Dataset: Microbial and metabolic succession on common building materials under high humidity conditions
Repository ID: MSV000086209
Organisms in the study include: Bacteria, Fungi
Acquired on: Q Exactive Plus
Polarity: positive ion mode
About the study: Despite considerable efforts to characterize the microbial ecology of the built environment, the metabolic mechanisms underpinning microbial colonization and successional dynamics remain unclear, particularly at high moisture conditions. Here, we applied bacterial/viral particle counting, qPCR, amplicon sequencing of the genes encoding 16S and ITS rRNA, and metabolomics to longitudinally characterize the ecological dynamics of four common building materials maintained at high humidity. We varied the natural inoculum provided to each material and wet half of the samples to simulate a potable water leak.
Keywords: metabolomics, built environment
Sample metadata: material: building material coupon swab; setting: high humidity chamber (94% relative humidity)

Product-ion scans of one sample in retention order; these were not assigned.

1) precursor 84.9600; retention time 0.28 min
	56.9654,1000
	57.0340,124
	67.0170,147
	67.0546,151
	84.9599,473

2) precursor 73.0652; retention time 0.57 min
	52.6738,115
	54.0939,121
	55.0549,340
	55.9029,125
	56.0500,137
	59.2411,122
	61.2709,122
	63.1141,107
	73.0654,1000

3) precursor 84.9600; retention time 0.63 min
	56.9655,1000
	67.0170,207
	67.0547,193
	84.9600,223

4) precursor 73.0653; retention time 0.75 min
	50.6375,74
	55.0549,563
	56.0499,107
	63.8989,65
	73.0653,1000

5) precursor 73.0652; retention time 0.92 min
	55.0549,337
	56.4177,120
	58.4049,102
	73.0653,1000

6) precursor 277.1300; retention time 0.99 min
	105.0183,50
	114.0914,51
	115.0391,165
	129.0180,175
	133.0491,93
	139.0025,47
	157.0492,1000
	158.0528,51

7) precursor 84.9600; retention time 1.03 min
	56.9654,1000
	84.9600,447

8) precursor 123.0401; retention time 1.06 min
	56.9654,181
	68.9827,263
	70.0131,138
	79.0183,462
	82.0141,49
	86.9930,1000
	87.9936,92
	88.0234,231
	100.0244,68
	105.0033,757
	106.0040,73

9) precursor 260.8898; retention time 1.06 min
	84.9601,735
	147.0329,162
	173.0480,328
	179.0016,121
	191.0583,1000
	192.0628,129
	197.0114,192
	198.9239,382
	200.9364,306
	209.0695,138
	214.9192,128
	216.9348,175
	218.9474,849
	219.0531,590
	219.0887,79
	219.8984,152
	220.0577,55
	232.9284,122
	233.1050,103
	236.9583,514
	237.9075,190
	242.9134,504

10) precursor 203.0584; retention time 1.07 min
	56.9654,135
	84.9600,777
	85.0136,108
	98.9754,277
	99.9691,68
	103.0242,133
	116.9858,129
	117.9796,86
	129.0396,156
	131.0549,91
	133.0169,131
	143.9961,85
	145.0166,233
	147.0497,69
	157.0493,77
	161.0116,322
	163.0272,242
	175.0808,1000
	176.0820,106
	179.0214,97
	185.0289,67
	193.0902,115

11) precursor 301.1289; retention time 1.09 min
	84.9601,1000
	102.9705,43
	197.8922,130
	198.8895,566
	214.8846,80
	214.9180,147
	215.9026,200
	216.8999,848
	216.9505,75
	218.9104,160
	232.8958,87
	232.9275,177
	232.9818,71
	233.1061,100
	234.9104,160
	236.9202,138
	241.8818,41
	242.8788,214
	250.9377,65
	259.8926,143
	260.8895,494
	278.9000,100

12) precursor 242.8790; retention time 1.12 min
	84.9600,83
	175.0634,42
	179.0010,117
	182.9618,51
	190.9881,53
	197.0121,180
	200.9724,468
	201.9734,201
	202.9699,65
	203.0588,62
	215.0242,84
	218.9829,1000
	219.9840,446
	220.9808,168

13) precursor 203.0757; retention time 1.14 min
	56.9655,80
	84.9601,568
	85.0138,98
	98.9756,207
	103.0242,129
	116.9859,100
	117.9799,65
	125.9860,59
	129.0394,116
	131.0553,74
	133.0174,56
	143.9963,69
	145.0169,173
	147.0498,69
	157.0172,67
	161.0117,133
	163.0274,223
	175.0810,796
	176.0831,79
	185.0290,45
	193.0916,95
	203.0759,1000

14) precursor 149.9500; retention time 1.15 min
	68.9826,277
	73.0653,50
	82.0141,461
	84.9600,120
	86.9930,369
	100.0245,336
	105.0033,125
	105.9630,134
	110.0087,891
	113.9639,42
	114.9876,213
	128.0190,1000
	132.9978,343
	146.0292,63

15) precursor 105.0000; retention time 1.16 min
	56.9655,76
	68.9827,594
	86.9930,1000
	87.9936,67
	105.0034,418

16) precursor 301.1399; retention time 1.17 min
	84.9601,1000
	102.9705,65
	197.8920,154
	198.8894,632
	214.8842,86
	214.9174,168
	215.9027,199
	216.9000,867
	218.9096,151
	232.8933,70
	232.9284,141
	234.9103,188
	236.9202,96
	238.8684,43
	241.8833,54
	242.8792,273
	250.9377,47
	254.9310,47
	259.8932,115
	260.8894,482
	278.8996,81
	301.1378,103

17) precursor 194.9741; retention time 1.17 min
	84.9600,224
	88.9527,58
	89.0598,55
	105.9631,46
	108.9611,80
	109.9586,1000
	112.9910,64
	130.0163,60
	130.9322,56
	131.0012,294
	149.0117,210
	153.9479,419
	158.9271,102
	171.9582,76
	176.9377,43
	177.0063,137

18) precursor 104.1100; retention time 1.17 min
	56.9655,28
	58.0657,9
	60.0814,138
	60.9582,9
	68.9827,190
	84.0153,13
	84.9600,12
	86.9930,208
	104.1071,1000

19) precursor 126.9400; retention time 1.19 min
	56.9655,206
	68.9827,606
	82.0142,695
	84.9601,1000
	86.9931,493
	100.0243,432
	105.0038,122
	105.0388,42
	110.0087,508

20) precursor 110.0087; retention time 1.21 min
	56.9655,1000
	70.0131,214
	79.0183,670
	87.0040,50
	88.0234,378

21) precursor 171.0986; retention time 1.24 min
	69.0704,53
	84.9600,522
	88.9528,295
	108.9609,268
	109.9586,1000
	112.0061,160
	112.0757,58
	125.9859,44
	130.0164,260
	131.0187,58
	152.9508,55
	153.9478,233
	171.0985,446

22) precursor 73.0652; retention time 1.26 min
	55.0548,101
	56.9654,1000
	73.0652,154

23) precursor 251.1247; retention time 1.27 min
	84.9600,198
	149.0230,44
	158.9273,200
	176.9378,75
	186.9220,460
	204.9324,260
	214.9168,1000
	222.9427,46
	232.9272,862

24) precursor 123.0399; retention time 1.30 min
	56.9655,232
	68.9827,312
	70.0131,228
	79.0183,563
	86.9931,1000
	87.9937,92
	88.0235,208
	100.0245,43
	105.0034,614
	106.0041,56

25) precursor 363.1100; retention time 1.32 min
	84.9602,123
	90.9770,87
	127.0933,64
	134.9827,72
	148.8150,67
	186.9217,70
	206.2515,71
	214.9170,1000
	232.9281,647
	250.9390,142
	279.0559,98
	297.9311,67

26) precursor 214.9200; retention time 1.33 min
	84.9601,715
	109.1014,497
	126.9896,131
	127.1117,1000
	132.9028,142
	133.1024,128
	141.0003,169
	143.0381,106
	172.9423,157
	173.0119,176
	179.0013,629
	190.8845,124
	192.9781,258
	197.0110,865

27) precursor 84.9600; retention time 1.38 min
	56.9655,1000
	84.9601,521

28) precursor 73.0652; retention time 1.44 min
	55.0548,406
	56.0501,116
	56.9654,812
	59.4426,58
	73.0653,1000

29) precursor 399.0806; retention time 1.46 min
	98.9757,75
	146.9965,121
	152.9961,236
	156.0018,42
	158.9960,1000
	162.0025,102
	168.0011,486
	170.9961,181
	174.0012,261
	177.0070,295
	183.0068,356
	189.0065,338
	191.0593,50
	192.0128,87
	196.9930,41
	198.0118,200
	213.0185,89
	219.0167,240
	219.0538,110
	228.0564,175
	233.0693,248
	237.9822,40

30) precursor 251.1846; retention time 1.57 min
	59.0498,294
	69.0341,43
	98.9843,41
	101.0597,68
	120.0574,141
	121.0070,61
	130.9919,101
	131.0007,125
	136.0618,79
	145.0068,47
	145.0168,43
	149.0022,260
	149.0227,1000
	150.0265,50
	157.0076,68
	169.0073,68
	174.9682,144
	185.0022,60
	186.9669,43
	187.0173,66
	203.0123,53
	215.0129,200

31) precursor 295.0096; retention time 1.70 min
	115.0388,178
	129.0181,165
	132.9581,66
	149.0232,66
	157.0490,1000
	158.0525,96
	174.9678,229
	186.9679,207

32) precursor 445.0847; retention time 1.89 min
	71.1002,43
	73.0473,280
	91.0577,45
	98.9755,72
	144.9799,62
	149.0444,96
	158.9960,1000
	170.9958,318
	177.0069,203
	189.0068,264
	201.0075,74
	205.0021,95
	219.0164,341
	265.0224,208
	279.0405,71
	359.0256,96
	392.1064,47

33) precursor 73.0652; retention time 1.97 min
	51.5038,83
	55.0548,251
	56.0502,159
	56.9506,76
	59.3163,92
	73.0652,1000

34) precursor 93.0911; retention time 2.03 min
	56.9654,1000
	75.0265,282
	77.0388,61
	91.0544,196

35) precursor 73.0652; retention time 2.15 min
	51.9863,103
	55.0549,238
	56.0501,167
	56.9656,151
	63.9566,122
	64.7987,122
	65.8183,119
	71.2491,120
	73.0653,1000

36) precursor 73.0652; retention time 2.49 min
	50.2664,117
	53.0766,104
	55.0548,302
	67.5724,116
	73.0652,1000

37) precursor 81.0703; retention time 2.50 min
	79.0546,622
	81.0702,1000

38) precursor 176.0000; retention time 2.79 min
	106.9919,85
	149.0228,1000
	157.9900,121
	158.0024,48
	176.0005,280

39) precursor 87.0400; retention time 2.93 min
	56.9655,1000
	59.0496,123
	70.0656,351
	79.0182,107

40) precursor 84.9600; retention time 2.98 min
	56.9655,1000
	57.0341,118
	67.0171,66
	67.0547,280
	84.9601,293

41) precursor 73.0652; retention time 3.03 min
	53.4176,62
	55.0550,671
	56.0503,139
	56.2194,68
	56.9652,95
	73.0654,1000

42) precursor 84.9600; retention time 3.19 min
	56.9654,1000
	67.0172,74
	67.0548,229
	79.8853,51
	84.9600,320

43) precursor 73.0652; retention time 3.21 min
	55.0549,524
	56.0503,106
	56.9654,106
	61.6324,93
	73.0653,1000

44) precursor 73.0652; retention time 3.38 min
	55.0549,585
	56.0501,134
	56.9654,155
	65.4009,60
	73.0653,1000

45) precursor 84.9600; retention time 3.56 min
	56.9655,1000
	67.0171,134
	67.0548,150
	84.9600,143

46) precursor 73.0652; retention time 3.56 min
	51.5041,76
	55.0548,486
	56.0501,162
	56.9654,109
	57.1549,54
	62.5531,67
	67.4536,64
	70.1976,68
	73.0653,1000

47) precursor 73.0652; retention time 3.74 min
	50.6395,83
	52.3347,77
	55.0549,517
	56.0501,168
	56.9653,95
	63.9298,93
	73.0652,1000

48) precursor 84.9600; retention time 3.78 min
	56.9655,1000
	57.0340,59
	67.0548,205
	68.0196,59
	84.9601,378

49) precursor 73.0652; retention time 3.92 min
	55.0548,490
	56.0502,79
	56.9654,73
	60.1288,65
	60.5165,79
	73.0654,1000

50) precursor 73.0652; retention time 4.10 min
	51.0673,151
	55.0549,372
	62.8028,141
	64.9305,134
	67.3035,142
	73.0654,1000

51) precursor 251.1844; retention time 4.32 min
	59.0498,316
	98.9846,43
	101.0599,52
	120.0568,220
	149.0230,1000
	150.0269,41
	162.0991,47
	214.9178,113
	232.9284,65

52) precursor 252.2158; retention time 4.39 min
	50.0332,79
	59.0496,394
	98.9842,142
	101.0598,112
	113.9636,155
	120.0566,126
	149.0228,1000
	150.0271,111
	175.7960,69
	211.1369,78

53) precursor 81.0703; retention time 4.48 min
	79.0546,707
	81.0703,1000

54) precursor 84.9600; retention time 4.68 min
	56.9654,1000
	57.0340,86
	67.0546,148
	84.9600,247

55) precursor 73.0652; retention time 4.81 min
	55.0548,354
	56.9648,235
	57.6288,211
	63.9710,190
	73.0651,1000

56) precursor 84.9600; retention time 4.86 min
	56.9654,1000
	57.0340,56
	67.0172,46
	67.0547,245
	84.9599,307

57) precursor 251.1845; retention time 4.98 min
	59.0496,211
	98.9843,71
	120.0571,174
	149.0228,1000
	177.0538,67
	194.9431,45
	214.9174,66
	232.9277,67

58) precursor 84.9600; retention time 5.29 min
	56.9654,1000
	57.0340,120
	67.0171,113
	67.0547,99
	84.9600,345

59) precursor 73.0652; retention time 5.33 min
	55.0548,636
	56.0500,119
	56.9653,178
	61.1258,67
	62.3536,62
	69.8697,79
	73.0653,1000

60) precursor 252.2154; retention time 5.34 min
	59.0497,313
	69.0073,46
	77.8821,46
	83.0852,46
	98.9840,70
	101.0598,126
	113.9636,257
	120.0570,228
	148.8244,51
	149.0228,1000
	150.0261,113
	197.1178,69
	211.0178,76
	212.0364,63
	224.9278,100
	230.0473,77
	234.9513,61

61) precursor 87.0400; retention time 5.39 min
	56.9655,1000
	59.0498,128
	70.0654,490
	79.0185,83

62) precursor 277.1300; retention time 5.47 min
	105.0184,46
	115.0390,166
	129.0180,173
	133.0494,122
	139.0020,42
	157.0490,1000
	158.0526,47

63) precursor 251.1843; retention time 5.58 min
	59.0498,252
	98.9846,62
	101.0597,64
	120.0571,185
	149.0228,1000
	177.0545,44
	186.9224,48
	214.9172,69
	232.9273,71
